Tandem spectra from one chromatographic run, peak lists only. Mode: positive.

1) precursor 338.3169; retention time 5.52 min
strong, >40%: m/z 268.2997 338.3164
medium, 10-40%: m/z 269.3037
weak, <10%: m/z 336.3008

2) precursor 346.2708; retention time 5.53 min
strong, >40%: m/z 346.2735
weak, <10%: m/z 95.0849 123.0856 123.1155 132.0811 136.0184 146.9618 202.9290 246.1922 271.1102 293.1054 293.2088 321.3126 327.2969 330.2709 334.6619 337.2220 344.2704

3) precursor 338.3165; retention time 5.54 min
strong, >40%: m/z 338.3175
medium, 10-40%: m/z 268.3004
weak, <10%: m/z 269.3033 336.3018

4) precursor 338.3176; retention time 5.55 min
strong, >40%: m/z 338.3173
medium, 10-40%: m/z 268.2990 336.3012
weak, <10%: m/z 254.2829 269.3045 310.3225

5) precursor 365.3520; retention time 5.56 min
strong, >40%: m/z 347.3438 365.3538
medium, 10-40%: m/z 122.0869 149.1081 320.2944 345.3257
weak, <10%: m/z 182.0365 219.1790 223.1761 259.1225 260.2132 270.1047 305.2959 308.1715 346.3368 347.1880 347.3967 363.3102

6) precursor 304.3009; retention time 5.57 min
strong, >40%: m/z 80.0505 304.3000
weak, <10%: m/z 117.0662 134.0960 204.0284 276.1657 284.2950 292.6996

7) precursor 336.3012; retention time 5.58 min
strong, >40%: m/z 336.3018
weak, <10%: m/z 124.0484 126.0669 139.0750 140.0817 152.0788 266.2873 267.2728 268.2977 269.3017 308.3029 334.3023

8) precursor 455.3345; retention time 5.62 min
strong, >40%: m/z 455.3326
medium, 10-40%: m/z 243.9979
weak, <10%: m/z 121.0962 141.0692 144.0839 173.0914 202.1292 231.1663 282.2750 312.1957 325.1603 342.1747 353.1892 355.2262 380.6848 409.3461 450.6733 453.3484

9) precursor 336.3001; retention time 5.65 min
strong, >40%: m/z 336.3003
medium, 10-40%: m/z 139.0745 189.1564 231.0910 268.3018 312.1927
weak, <10%: m/z 95.0822 120.0844 264.2642 266.2794 269.2981 275.1003 279.2078 293.3029 295.2216 308.3195 310.3167 334.3242

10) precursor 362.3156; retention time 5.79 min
strong, >40%: m/z 294.3148 362.3142
medium, 10-40%: m/z 105.0359 128.0731 139.0713 147.1179 158.9225 166.1348 191.0459 205.1438 214.0958 257.1265 271.2212 293.2929 295.3199 313.2051 334.3256
weak, <10%: m/z 138.0667

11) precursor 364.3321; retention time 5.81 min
strong, >40%: m/z 294.3162 362.3162 364.3326
medium, 10-40%: m/z 124.0441 152.0796 295.3200 362.3488
weak, <10%: m/z 82.0769 97.1042 104.0713 108.0870 135.0912 136.0771 137.1046 194.1352 238.9165 254.2912 320.3198

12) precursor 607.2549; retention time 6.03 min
strong, >40%: m/z 607.2527
medium, 10-40%: m/z 333.1612 388.1649 405.2019 419.2054 446.1681 446.2065 447.2253 491.2136 519.2398 547.2315
weak, <10%: m/z 93.0659 387.1645 431.1933 448.2226 488.2140 520.2454 579.2556

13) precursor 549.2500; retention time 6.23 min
strong, >40%: m/z 549.2477
medium, 10-40%: m/z 375.1591 390.1830 391.1836 404.1967 405.2039 417.1768 420.2299 433.2029 447.2223 461.1956 493.2683 521.2699
weak, <10%: m/z 376.1698 389.1836 392.2098 406.2135 449.2190

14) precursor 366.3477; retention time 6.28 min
strong, >40%: m/z 296.3317 366.3478
medium, 10-40%: m/z 297.3387
weak, <10%: m/z 86.0949 107.0831 132.1042 147.1139 282.3174 298.3323 324.3254 338.3584 364.3267

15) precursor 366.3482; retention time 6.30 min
strong, >40%: m/z 296.3317 366.3498
medium, 10-40%: m/z 297.3365 364.3334
weak, <10%: m/z 126.0705 132.1012 294.3160 338.3574

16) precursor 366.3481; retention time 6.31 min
strong, >40%: m/z 296.3309 366.3482
medium, 10-40%: m/z 297.3305 364.3345
weak, <10%: m/z 139.0709 282.3138 327.1633

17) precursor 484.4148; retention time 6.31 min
strong, >40%: m/z 484.4129
medium, 10-40%: m/z 196.1354 208.1297
weak, <10%: m/z 85.1002 131.0521 173.0332 181.0776 182.1153 210.1449 220.1317 222.1495 260.1642 341.1367 396.2554 468.3007 478.3120 481.2887 482.3736

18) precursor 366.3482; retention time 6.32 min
strong, >40%: m/z 364.3332 366.3469
medium, 10-40%: m/z 296.3292
weak, <10%: m/z 126.0631 139.0735 297.3381 364.2764

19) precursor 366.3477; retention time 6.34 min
strong, >40%: m/z 364.3321 366.3481
medium, 10-40%: m/z 296.3325
weak, <10%: m/z 139.0729 297.3331

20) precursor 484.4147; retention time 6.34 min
strong, >40%: m/z 484.4145
medium, 10-40%: m/z 196.1346
weak, <10%: m/z 82.0655 110.0426 135.1172 137.1367 158.9801 207.2095 208.1337 209.1417 241.1101 243.2328 298.1388 305.9146 368.3622 481.2666 481.3753 482.3985

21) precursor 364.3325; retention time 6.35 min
strong, >40%: m/z 364.3337
medium, 10-40%: m/z 126.0639 139.0730 296.3307
weak, <10%: m/z 81.0672 95.0578 107.0896 124.0488 138.0536 138.0688 294.3206 295.3164 296.3704 297.3351 307.7585 336.3383 337.3385 362.3666

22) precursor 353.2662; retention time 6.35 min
strong, >40%: m/z 353.2682
medium, 10-40%: m/z 83.0835 85.0983 86.0969 89.0437 90.0549 95.0852 132.0691 141.0159 151.0729 229.1027 252.1028 294.1405 311.1559 334.0444 337.2909
weak, <10%: m/z 172.0353 174.9924

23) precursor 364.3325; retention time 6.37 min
strong, >40%: m/z 364.3321
medium, 10-40%: m/z 139.0731 296.3326
weak, <10%: m/z 97.0962 112.0863 124.0325 124.0504 126.0656 135.1191 140.0778 145.1014 152.0796 195.0582 294.3156 295.3112 297.3306 336.3398 337.3497

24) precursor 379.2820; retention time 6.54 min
strong, >40%: m/z 377.3203 379.2780
medium, 10-40%: m/z 86.0937 103.0571 105.0690 121.0674 122.0531 138.0945 139.0459 139.0922 147.1125 153.0129 171.1170 251.2059 258.2737 287.2676 302.2763 336.1482

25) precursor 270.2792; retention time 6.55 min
strong, >40%: m/z 270.2814
medium, 10-40%: m/z 102.0940 257.0904
weak, <10%: m/z 95.0853 103.9467 105.0663 140.0123 144.1317 168.9794 184.9834 197.1297 214.2127 219.0303 229.0506 239.1250

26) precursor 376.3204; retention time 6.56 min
strong, >40%: m/z 121.0651 376.3214
medium, 10-40%: m/z 109.1036 122.0713 138.0933 337.1581
weak, <10%: m/z 93.0785 99.1189 103.0525 139.0914 157.0142 157.1043 239.2292 253.0748 256.2517 264.2779 265.8335 284.1866

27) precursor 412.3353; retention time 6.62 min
strong, >40%: m/z 114.0663 412.3357
medium, 10-40%: m/z 299.2766
weak, <10%: m/z 115.0662 139.9980 147.1175 150.0583 161.1337 271.2050 286.2573 294.3128 333.1534 337.1837 364.3351 365.3299

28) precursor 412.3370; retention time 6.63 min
strong, >40%: m/z 114.0660 412.3334
medium, 10-40%: m/z 150.0561 299.2755
weak, <10%: m/z 103.0443 111.1155 120.0637 120.0781 166.0861 187.1484 206.1115 269.2153 281.1410 300.2815 355.2004 393.2655 395.3269 410.3707

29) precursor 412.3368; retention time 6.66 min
strong, >40%: m/z 114.0637 412.3376
medium, 10-40%: m/z 109.0985 119.0881 205.1493 299.2789
weak, <10%: m/z 104.0435 127.0678 137.1342 143.0871 150.0544 175.1469 221.2270 283.3105 349.2906 381.3171 402.8206 410.2141

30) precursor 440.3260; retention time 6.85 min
strong, >40%: m/z 440.3259
weak, <10%: m/z 97.0648 118.9667 135.0761 140.0297 158.0328 159.0356 165.0828 185.1061 200.1403 218.0910 305.2776 340.3118 347.3228 349.3446 370.2130 423.3504 438.3070

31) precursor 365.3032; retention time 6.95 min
strong, >40%: m/z 365.3041
medium, 10-40%: m/z 190.0054 363.2933
weak, <10%: m/z 135.1233 145.9736 161.1379 201.0994 207.1189 244.1135 245.2248 249.0727 282.1158 343.2107 362.0370 362.7884

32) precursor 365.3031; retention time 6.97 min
strong, >40%: m/z 363.2831 365.2980
weak, <10%: m/z 97.0994 111.9714 122.0674 176.0019 181.0835 191.0681 213.9857 308.3159 344.2236 363.3254

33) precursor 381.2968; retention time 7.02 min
strong, >40%: m/z 381.3007
medium, 10-40%: m/z 91.0536 128.9898 143.0007 161.0952 174.9855 179.1097 185.0117 189.0040 199.0236 339.1822 357.1934
weak, <10%: m/z 118.0846 225.0701 356.1916 359.1880 360.1877 379.3162

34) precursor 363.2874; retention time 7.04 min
strong, >40%: m/z 363.2864
weak, <10%: m/z 81.0680 99.0421 121.0717 123.0493 149.1282 151.0998 163.0770 165.0724 167.1204 169.1546 273.2529 286.1024 332.3098 343.2253 347.3034 348.3236 360.6831

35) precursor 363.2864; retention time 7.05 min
strong, >40%: m/z 363.2892
medium, 10-40%: m/z 343.3509
weak, <10%: m/z 93.0530 115.0724 151.1009 151.1253 183.1148 199.1393 223.0266 239.1964 284.3044 307.2797

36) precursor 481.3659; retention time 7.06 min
strong, >40%: m/z 481.3623
weak, <10%: m/z 83.0860 97.0989 165.0931 166.1585 211.0418 221.1559 228.1681 254.1994 256.2725 284.8058 285.2314 325.2680 351.2079 354.9984 421.3494 478.1758 479.3380

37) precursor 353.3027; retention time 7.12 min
strong, >40%: m/z 353.3019
medium, 10-40%: m/z 173.1371 265.1058 351.2765
weak, <10%: m/z 111.1153 115.0411 121.1028 131.0816 209.0711 266.2195 323.2117

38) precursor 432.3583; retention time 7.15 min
strong, >40%: m/z 151.0746 414.3505
medium, 10-40%: m/z 415.3512
weak, <10%: m/z 123.0791 150.0659 152.0804 177.0901 191.1050 416.3604

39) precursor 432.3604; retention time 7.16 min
strong, >40%: m/z 414.3498
medium, 10-40%: m/z 151.0748 415.3526
weak, <10%: m/z 150.0674 152.0793 191.1072 416.3553

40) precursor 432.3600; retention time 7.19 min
strong, >40%: m/z 414.3499
medium, 10-40%: m/z 151.0746 415.3545
weak, <10%: m/z 150.0669 152.0788 191.1076 416.3576

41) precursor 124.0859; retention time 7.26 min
strong, >40%: m/z 124.0862
weak, <10%: m/z 98.0988 107.0485

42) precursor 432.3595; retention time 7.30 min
strong, >40%: m/z 151.0746 432.3603
medium, 10-40%: m/z 191.1070
weak, <10%: m/z 123.0804 150.0681 152.0783 177.0906 192.1076 205.1217 414.3495 415.3578 430.3426

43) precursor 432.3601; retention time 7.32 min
strong, >40%: m/z 151.0742 432.3596
medium, 10-40%: m/z 150.0647 152.0795 191.1073 415.3470
weak, <10%: m/z 83.0808 95.0859 107.0475 122.0716 123.0791 137.0569 179.1849 189.0901 245.1738 247.1295 414.3407 429.3479

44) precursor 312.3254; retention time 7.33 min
strong, >40%: m/z 310.3115 312.3268
medium, 10-40%: m/z 128.0614 256.2639
weak, <10%: m/z 83.0830 100.0684 114.0895 128.1047 130.1277 156.1481 163.1449 175.1526 256.2156 293.1136

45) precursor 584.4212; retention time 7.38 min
strong, >40%: m/z 93.0680 109.0996 119.0838 121.0998 133.1012 145.0991 183.1165 221.1519 492.3664 504.3568 584.4229
medium, 10-40%: m/z 107.0818 132.0919 142.0778 159.1137 185.1353 187.1482 352.2403

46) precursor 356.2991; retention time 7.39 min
strong, >40%: m/z 356.2977
medium, 10-40%: m/z 240.2683
weak, <10%: m/z 75.0419 82.0671 87.0323 99.0229 111.1174 116.0501 117.0337 118.0403 143.0768 151.1494 179.0861 241.2702 255.1976 292.2916 331.3010 354.2764

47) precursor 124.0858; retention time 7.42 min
strong, >40%: m/z 124.0852
medium, 10-40%: m/z 123.1155 123.9603

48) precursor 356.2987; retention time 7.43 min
strong, >40%: m/z 356.2974
medium, 10-40%: m/z 240.2687
weak, <10%: m/z 83.0711 83.0861 117.0364 121.1013 137.1267 161.1334 175.1145 235.1774 241.2741 269.2445 321.2511 338.2889 338.3400 339.2619 339.3212 354.3162

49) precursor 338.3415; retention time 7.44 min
strong, >40%: m/z 338.3433
medium, 10-40%: m/z 111.0762 130.0652 227.2506
weak, <10%: m/z 85.0998 86.0606 97.1006 125.1298 135.1247 137.0567 237.1039 250.1500 276.8739 280.3001 283.3136

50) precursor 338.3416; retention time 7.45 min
strong, >40%: m/z 338.3422
medium, 10-40%: m/z 279.2679
weak, <10%: m/z 75.0977 81.0657 114.0905 115.0953 123.0719 135.1144 142.1262 143.1042 151.1609 167.1459 199.1738 212.2051 214.1185 247.2531 297.2817 336.2029

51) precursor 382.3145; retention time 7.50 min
strong, >40%: m/z 382.3139
medium, 10-40%: m/z 266.2842
weak, <10%: m/z 83.0476 83.0856 89.0381 100.0699 116.0524 117.0352 123.1175 267.2863 364.2978 365.2852 380.2937

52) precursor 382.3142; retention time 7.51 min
strong, >40%: m/z 382.3127
medium, 10-40%: m/z 266.2834
weak, <10%: m/z 80.0493 83.0722 89.0394 95.0817 99.0279 107.0870 116.0524 116.0703 117.0353 133.0880 267.2886 336.3275 352.3061 365.3401 366.3498 380.2942

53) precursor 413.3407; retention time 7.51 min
strong, >40%: m/z 413.3420
medium, 10-40%: m/z 83.0757 144.0459 159.0712 159.1096 161.1331 167.0812 190.1209 199.1499 228.1015 257.2174 267.2831 342.3257 377.3356 384.3149
weak, <10%: m/z 121.0888 122.0971 271.2072

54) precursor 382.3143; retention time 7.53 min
strong, >40%: m/z 382.3132
medium, 10-40%: m/z 266.2842
weak, <10%: m/z 83.0546 83.0697 101.0818 111.1177 116.0558 117.0360 118.0431 139.0568 169.0829 181.1118 252.1249 267.2894 269.2128 318.3214 337.2988 365.3370

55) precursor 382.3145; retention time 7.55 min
strong, >40%: m/z 382.3134
medium, 10-40%: m/z 266.2843
weak, <10%: m/z 116.0518 117.0357 267.2863

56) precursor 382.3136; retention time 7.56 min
strong, >40%: m/z 382.3143
medium, 10-40%: m/z 266.2844
weak, <10%: m/z 82.0625 101.0791 114.0380 116.0528 117.0362 267.2866 318.3174 352.2975 364.3038

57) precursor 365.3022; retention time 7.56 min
strong, >40%: m/z 365.3031
weak, <10%: m/z 139.1485 163.0665 171.1780 176.0725 197.0848 251.2384 338.2193 341.2401 346.2835 361.7261 363.3419

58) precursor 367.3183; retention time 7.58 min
strong, >40%: m/z 367.3182
medium, 10-40%: m/z 365.3024

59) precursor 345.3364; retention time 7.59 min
strong, >40%: m/z 75.0426 93.0535
medium, 10-40%: m/z 85.0998 285.2744
weak, <10%: m/z 94.0585 99.1177 111.1145 113.1338 114.1336 141.1643 286.2817 307.2646

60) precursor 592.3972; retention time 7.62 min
strong, >40%: m/z 151.0744 301.1544 416.3659
medium, 10-40%: m/z 273.1591 302.1579 417.3677
weak, <10%: m/z 123.0789 150.0661 152.0806 191.1057 197.1111 199.1242 214.1428 241.1331 273.1235 288.1469 289.1500 589.2928

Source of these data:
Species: Homo sapiens
Instrument: maXis
Clinical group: healthy
Extract: methanol-water (1:1)
Method: reverse phase C18, ESI positive, maXis II
Material: feces
Dataset: twin study
Keywords: fecal, NAFLD, twins
Accession: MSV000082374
